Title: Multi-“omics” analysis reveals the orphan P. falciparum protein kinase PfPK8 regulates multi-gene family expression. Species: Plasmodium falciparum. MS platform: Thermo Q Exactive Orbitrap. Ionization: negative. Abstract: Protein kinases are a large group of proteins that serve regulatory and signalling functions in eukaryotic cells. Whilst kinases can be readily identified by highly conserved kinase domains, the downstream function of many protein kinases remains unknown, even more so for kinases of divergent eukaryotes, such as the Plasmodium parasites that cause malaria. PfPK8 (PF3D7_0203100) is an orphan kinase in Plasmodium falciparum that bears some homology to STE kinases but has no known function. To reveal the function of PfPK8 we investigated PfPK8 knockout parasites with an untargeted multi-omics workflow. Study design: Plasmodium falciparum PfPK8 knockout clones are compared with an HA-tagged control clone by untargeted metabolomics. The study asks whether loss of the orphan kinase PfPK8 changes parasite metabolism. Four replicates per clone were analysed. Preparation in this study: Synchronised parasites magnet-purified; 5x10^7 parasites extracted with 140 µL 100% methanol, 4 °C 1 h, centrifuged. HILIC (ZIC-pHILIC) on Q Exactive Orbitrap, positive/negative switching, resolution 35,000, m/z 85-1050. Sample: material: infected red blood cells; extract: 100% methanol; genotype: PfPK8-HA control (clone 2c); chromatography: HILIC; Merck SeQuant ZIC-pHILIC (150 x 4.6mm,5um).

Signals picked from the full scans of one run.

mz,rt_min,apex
131.060,15.23,8.5e4
599.112,15.23,6.4e4
531.256,15.23,4.6e4
907.588,15.24,1.8e5
276.084,15.24,1.8e5
397.087,15.24,1.2e5
313.018,15.24,5.2e4
144.997,15.26,8.9e4
459.102,15.26,7.6e4
169.002,15.26,5.3e4
112.973,15.26,4.6e4
260.089,15.28,2.6e5
153.028,15.28,2.2e5
823.518,15.28,1.7e5
166.996,15.28,1.4e5
357.141,15.28,1.2e5
369.022,15.28,8.3e4
191.020,15.28,7.3e4
375.033,15.28,7.0e4
666.251,15.28,5.5e4
112.977,15.29,1.6e5
112.992,15.29,9.8e4
258.073,15.29,8.8e4
215.029,15.29,6.5e4
267.039,15.29,5.5e4
171.026,15.29,4.8e4
505.166,15.31,1.5e5
346.056,15.32,1.4e5
372.222,15.32,6.7e4
103.004,15.32,5.7e4
211.145,15.32,4.6e4
102.056,15.34,3.0e5
399.250,15.34,9.7e4
403.183,15.34,5.0e4
453.335,15.34,4.7e4
237.124,15.36,7.9e4
740.497,15.38,3.6e5
100.985,15.38,2.3e5
713.474,15.38,1.8e5
241.156,15.38,1.2e5
328.059,15.38,7.8e4
326.133,15.38,6.3e4
160.949,15.38,6.2e4
132.868,15.38,5.0e4
264.133,15.38,4.8e4
487.306,15.39,4.1e5
176.044,15.39,1.5e5
144.976,15.39,1.0e5
369.250,15.39,6.9e4
143.071,15.39,5.4e4
343.125,15.39,5.0e4
294.179,15.39,4.7e4
164.035,15.41,2.1e5
96.959,15.41,1.2e5
213.161,15.41,1.2e5
116.960,15.41,1.1e5
415.146,15.41,8.8e4
226.164,15.41,8.5e4
270.157,15.41,7.6e4
193.072,15.41,7.0e4
122.968,15.41,5.7e4
339.040,15.41,5.7e4
90.971,15.41,5.3e4
180.952,15.42,9.0e4
274.021,15.42,8.5e4
358.126,15.42,7.9e4
158.944,15.42,6.8e4
362.111,15.42,6.3e4
268.055,15.42,5.1e4
209.070,15.44,4.4e5
252.039,15.44,2.4e5
290.099,15.44,2.2e5
280.036,15.44,1.7e5
340.128,15.44,1.3e5
118.951,15.44,1.0e5
308.058,15.44,8.0e4
331.055,15.44,8.0e4
581.160,15.44,7.9e4
776.475,15.44,7.9e4
136.962,15.44,7.1e4
116.929,15.44,7.0e4
174.947,15.46,1.7e5
442.027,15.46,1.2e5
404.053,15.46,1.2e5
307.047,15.46,1.1e5
198.918,15.46,1.1e5
336.888,15.46,8.7e4
550.308,15.46,8.0e4
434.865,15.46,7.8e4
317.040,15.46,7.1e4
388.076,15.46,6.9e4
378.013,15.46,6.6e4
136.950,15.46,6.5e4
469.195,15.46,5.7e4
421.005,15.46,5.0e4
873.452,15.46,4.9e4
254.913,15.48,3.4e5
228.063,15.48,2.2e5
112.976,15.48,1.5e5
330.880,15.48,1.1e5
232.903,15.48,1.0e5
532.840,15.48,1.0e5
475.990,15.48,9.4e4
413.215,15.48,9.0e4
630.818,15.48,8.4e4
268.984,15.48,6.8e4
352.890,15.48,6.2e4
504.011,15.48,6.2e4
634.058,15.48,6.1e4
728.792,15.48,5.5e4
548.812,15.48,5.2e4
334.880,15.49,3.1e5
236.903,15.49,1.6e5
424.966,15.49,1.6e5
534.804,15.49,8.0e4
732.035,15.49,7.9e4
152.986,15.49,7.6e4
573.967,15.49,6.8e4
600.978,15.49,4.6e4
157.087,15.49,4.6e4
608.835,15.51,2.9e5
428.856,15.51,1.9e5
526.831,15.51,1.4e5
624.806,15.51,9.5e4
432.856,15.51,8.4e4
436.827,15.51,5.2e4
722.784,15.51,5.1e4
117.056,15.51,4.7e4
292.878,15.53,1.4e5
435.119,15.53,1.2e5
507.979,15.53,1.1e5
292.958,15.54,4.1e5
902.765,15.54,9.5e4
612.802,15.54,8.9e4
311.169,15.54,7.7e4
611.799,15.54,6.7e4
242.140,15.54,4.8e4
312.025,15.56,2.1e5
490.882,15.56,1.8e5
316.869,15.56,1.6e5
132.998,15.56,1.3e5
804.788,15.56,1.2e5
517.999,15.56,1.0e5
615.976,15.56,8.8e4
298.858,15.56,8.0e4
703.935,15.56,7.3e4
194.931,15.58,4.3e5
392.905,15.58,3.1e5
794.875,15.58,2.0e5
791.322,15.58,2.0e5
176.923,15.58,1.9e5
96.957,15.58,1.7e5
892.853,15.58,1.6e5
696.898,15.58,1.5e5
605.957,15.58,1.4e5
474.184,15.58,1.3e5
194.912,15.58,1.2e5
811.928,15.58,7.7e4
480.982,15.58,5.7e4
237.091,15.59,3.7e5
880.784,15.59,3.2e5
840.310,15.59,2.8e5
176.949,15.59,2.7e5
889.298,15.59,1.8e5
978.764,15.59,1.8e5
319.053,15.59,1.5e5
610.989,15.59,1.5e5
938.287,15.59,1.1e5
166.975,15.59,1.1e5
588.859,15.59,1.0e5
142.975,15.59,8.8e4
176.961,15.59,8.5e4
990.829,15.59,4.6e4
843.863,15.61,1.5e5
987.280,15.61,1.5e5
708.965,15.61,1.4e5
210.963,15.61,1.0e5
178.940,15.62,2.9e5
513.011,15.62,2.1e5
745.887,15.62,2.0e5
706.812,15.62,1.6e5
742.334,15.62,1.2e5
835.329,15.62,9.0e4
904.918,15.62,7.0e4
89.024,15.64,2.1e5
202.012,15.64,1.1e5
132.995,15.64,5.3e4
416.846,15.64,4.6e4
176.952,15.65,3.3e5
176.915,15.65,2.2e5
1021.804,15.65,1.4e5
951.296,15.65,1.0e5
806.941,15.65,8.1e4
103.004,15.65,4.6e4
292.889,15.67,4.0e5
176.920,15.67,3.5e5
804.329,15.67,2.5e5
96.981,15.67,2.2e5
112.977,15.67,1.8e5
755.342,15.67,1.6e5
853.319,15.67,1.6e5
902.307,15.67,1.2e5
454.976,15.67,1.1e5
356.999,15.69,2.8e5
360.141,15.69,1.2e5
314.958,15.69,9.7e4
328.968,15.69,6.8e4
133.006,15.70,3.0e5
923.828,15.70,2.8e5
972.813,15.70,1.6e5
874.840,15.70,1.5e5
847.830,15.70,7.7e4
966.869,15.72,3.0e5
140.022,15.72,2.7e5
776.861,15.72,2.3e5
847.372,15.72,1.8e5
112.994,15.72,1.8e5
896.362,15.72,1.7e5
1064.844,15.72,1.4e5
945.348,15.72,1.2e5
749.851,15.72,1.2e5
994.337,15.72,9.4e4
238.015,15.72,7.8e4
119.050,15.72,6.8e4
112.975,15.72,6.7e4
325.184,15.72,6.2e4
457.888,15.72,5.5e4
798.382,15.74,2.2e5
749.395,15.74,2.0e5
700.406,15.74,1.8e5
473.189,15.74,7.2e4
712.380,15.74,4.7e4
1135.353,15.74,4.6e4
219.978,15.75,2.9e5
819.904,15.75,2.1e5
140.024,15.75,2.0e5
917.881,15.75,1.5e5
307.115,15.75,1.3e5
555.865,15.75,7.9e4
928.873,15.75,5.7e4
1086.367,15.75,5.4e4
711.398,15.75,5.1e4
858.363,15.75,5.0e4
1205.865,15.75,4.7e4
890.415,15.77,1.9e5
1107.889,15.77,1.5e5
988.389,15.77,1.4e5
939.403,15.77,1.4e5
168.991,15.77,1.2e5
1058.900,15.77,1.0e5
1037.379,15.77,9.5e4
890.871,15.77,9.1e4
982.445,15.77,8.2e4
651.418,15.77,7.7e4
803.428,15.77,7.3e4
830.895,15.77,6.5e4
760.384,15.77,6.4e4
879.884,15.77,6.0e4
266.968,15.77,5.8e4
85.659,15.77,5.2e4
853.402,15.77,5.2e4
892.841,15.77,5.1e4
902.388,15.77,4.8e4
1009.912,15.78,2.3e5
721.927,15.78,1.8e5
841.426,15.78,1.8e5
792.437,15.78,1.7e5
133.028,15.78,1.0e5
1150.934,15.78,9.9e4
1031.434,15.78,9.5e4
416.190,15.78,8.5e4
1080.423,15.78,7.4e4
901.405,15.78,6.6e4
999.379,15.78,6.2e4
852.418,15.78,5.8e4
732.919,15.78,5.2e4
971.913,15.78,5.1e4
781.905,15.78,5.0e4
96.978,15.80,2.8e5
792.894,15.80,1.3e5
743.448,15.80,1.3e5
764.969,15.80,1.2e5
694.460,15.80,1.1e5
933.913,15.80,9.0e4
1101.941,15.80,7.9e4
786.489,15.80,6.3e4
922.925,15.80,6.2e4
1031.895,15.80,6.1e4
141.009,15.80,5.9e4
950.394,15.80,5.5e4
1020.902,15.80,4.7e4
145.014,15.80,4.7e4
476.984,15.82,2.9e5
379.008,15.82,2.8e5
618.004,15.82,2.6e5
954.977,15.82,2.4e5
857.000,15.82,2.4e5
540.206,15.82,1.7e5
1052.953,15.82,1.7e5
386.016,15.82,1.3e5
998.019,15.82,1.1e5
835.938,15.82,9.6e4
884.468,15.82,9.5e4
520.027,15.82,8.0e4
246.146,15.82,7.7e4
900.042,15.82,7.0e4
976.959,15.82,5.4e4
993.435,15.82,4.6e4
140.026,15.83,2.1e5
759.023,15.83,1.5e5
862.946,15.83,1.1e5
112.996,15.83,9.9e4
737.962,15.83,7.6e4
1095.996,15.83,7.4e4
933.455,15.83,7.1e4
139.995,15.83,6.5e4
661.046,15.83,6.2e4
164.072,15.83,5.9e4
297.955,15.83,5.7e4
303.013,15.83,5.7e4
835.479,15.83,5.5e4
172.559,15.83,5.5e4
377.922,15.83,5.4e4
170.023,15.83,4.8e4
596.943,15.85,9.2e4
444.102,15.86,2.3e5
357.949,15.86,2.3e5
259.970,15.86,2.1e5
455.925,15.86,1.8e5
334.126,15.86,1.1e5
360.117,15.86,8.9e4
498.966,15.86,8.8e4
339.179,15.86,8.2e4
400.990,15.86,6.7e4
1074.936,15.86,5.9e4
127.897,15.86,4.9e4
431.035,15.86,4.6e4
161.994,15.86,4.5e4
196.895,15.88,2.1e5
694.919,15.88,2.1e5
328.115,15.88,1.1e5
275.945,15.88,4.8e4
216.981,15.88,4.8e4
651.877,15.90,1.3e5
471.897,15.91,6.1e4
373.921,15.91,5.2e4
432.103,15.91,5.2e4
553.901,15.93,1.2e5
472.169,15.93,1.2e5
367.064,15.93,4.6e4
396.200,15.93,4.5e4
134.865,15.94,5.1e4
510.858,15.96,1.2e5
428.856,15.96,7.5e4
404.053,15.96,7.5e4
282.020,15.98,2.2e5
663.027,15.98,1.6e5
484.987,15.99,1.4e5
232.903,15.99,8.3e4
336.888,15.99,5.8e4
761.003,15.99,5.6e4
532.840,15.99,5.2e4
203.067,16.01,3.3e5
174.947,16.01,1.3e5
685.007,16.01,1.1e5
782.983,16.01,9.4e4
112.975,16.01,9.0e4
587.029,16.01,5.9e4
647.283,16.01,5.7e4
254.913,16.03,2.5e5
112.993,16.03,1.7e5
152.986,16.03,1.5e5
565.141,16.03,7.8e4
873.452,16.03,5.6e4
408.992,16.03,4.9e4
213.186,16.03,4.6e4
100.985,16.05,1.2e5
198.918,16.05,1.1e5
171.006,16.05,4.9e4
103.999,16.05,4.7e4
252.039,16.06,9.5e4
684.050,16.06,5.0e4
505.988,16.08,2.6e5
317.147,16.09,7.7e4
858.941,16.09,6.2e4
782.027,16.09,6.1e4
738.984,16.11,2.5e5
500.972,16.11,2.5e5
641.007,16.11,2.5e5
662.985,16.11,2.4e5
112.977,16.11,1.5e5
836.962,16.11,9.6e4
891.114,16.11,7.7e4
989.092,16.11,5.2e4
317.098,16.13,1.8e5
415.076,16.13,1.3e5
100.985,16.13,1.3e5
198.054,16.13,1.2e5
760.962,16.13,9.0e4
401.938,16.13,6.7e4
